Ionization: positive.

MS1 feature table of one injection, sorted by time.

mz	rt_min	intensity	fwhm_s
291.878	13.90	1.2e1	5
145.957	13.91	3.1e1	8
158.967	13.93	5.5e1	7
144.985	13.94	2.0e1	4
245.884	13.94	1.7e1	3
646.638	13.94	1.3e1	6
564.539	13.94	2.1e1	4
494.463	13.94	1.0e1	5
141.961	13.99	8.3e1	4
112.514	14.00	3.3e1	5
354.918	14.00	1.8e1	3
487.329	14.00	1.7e1	5
166.985	14.00	1.0e1	5
102.031	14.02	1.3e1	3
503.467	14.02	6.5e0	5
468.475	14.03	1.6e1	5
125.961	14.03	1.0e1	6
608.628	14.04	1.7e1	5
538.566	14.04	1.7e1	3
482.455	14.05	2.0e1	5
115.960	14.05	1.2e1	4
619.589	14.05	9.4e0	4
111.522	14.05	8.2e1	9
256.926	14.06	1.4e1	5
579.586	14.06	9.1e0	3
355.280	14.07	2.7e1	5
100.014	14.07	2.2e1	3
576.529	14.08	1.4e1	5
139.990	14.10	7.1e1	34
574.547	14.10	1.6e1	3
110.516	14.10	1.5e1	3
154.977	14.10	5.7e1	5
101.071	14.11	3.2e1	4
564.546	14.11	1.4e1	5
510.483	14.12	1.4e1	3
183.969	14.14	3.2e1	6
172.992	14.15	1.0e1	3
385.221	14.15	8.9e0	3
112.521	14.16	5.8e1	29
663.431	14.16	1.6e1	5
588.515	14.16	9.6e0	5
115.966	14.18	1.9e1	3
101.505	14.19	1.1e1	4
111.520	14.20	8.6e1	8
145.958	14.20	4.1e1	3
443.321	14.20	3.1e1	7
482.461	14.20	2.1e1	3
113.961	14.20	1.4e1	4
452.418	14.22	2.6e1	5
165.988	14.23	2.0e1	5
154.975	14.24	4.6e1	5
101.073	14.24	4.0e1	10
593.554	14.25	7.1e0	5
144.989	14.26	2.8e1	5
113.018	14.27	5.5e1	9
241.891	14.27	3.6e1	10
137.968	14.27	1.5e1	4
600.387	14.27	2.0e1	6
516.459	14.27	1.9e1	3
604.541	14.27	1.8e1	4
145.983	14.27	1.2e1	5
601.405	14.28	1.2e1	5
101.068	14.29	3.4e1	7
564.544	14.30	3.2e1	4
532.477	14.30	2.9e1	4
711.528	14.30	2.0e1	5
114.015	14.30	1.4e1	5
354.936	14.30	1.3e1	4
552.530	14.31	3.6e1	9
113.970	14.31	2.1e1	4
464.422	14.32	2.5e1	4
538.516	14.32	2.2e1	3
616.379	14.32	2.5e1	4
588.535	14.32	1.7e1	6
550.510	14.33	3.4e1	4
508.469	14.34	2.8e1	6
492.437	14.34	2.4e1	5
648.594	14.34	1.2e1	4
110.018	14.36	5.8e1	6
101.039	14.38	7.1e0	5
243.890	14.39	4.7e1	6
258.902	14.39	1.1e1	5
454.445	14.40	2.5e1	5
113.018	14.42	4.4e1	9
618.575	14.42	2.6e1	4
593.593	14.42	1.3e1	4
113.522	14.42	1.0e1	4
487.359	14.43	3.4e1	7
137.970	14.43	1.6e1	3
111.522	14.43	7.9e1	12
112.522	14.43	4.7e1	6
183.977	14.43	3.1e1	5
539.508	14.44	1.7e1	3
495.478	14.44	1.2e1	6
479.430	14.44	1.1e1	4
141.002	14.45	5.7e1	4
284.907	14.45	4.6e1	5
110.021	14.46	6.9e1	21
622.631	14.46	2.0e1	4
115.968	14.46	1.5e1	4
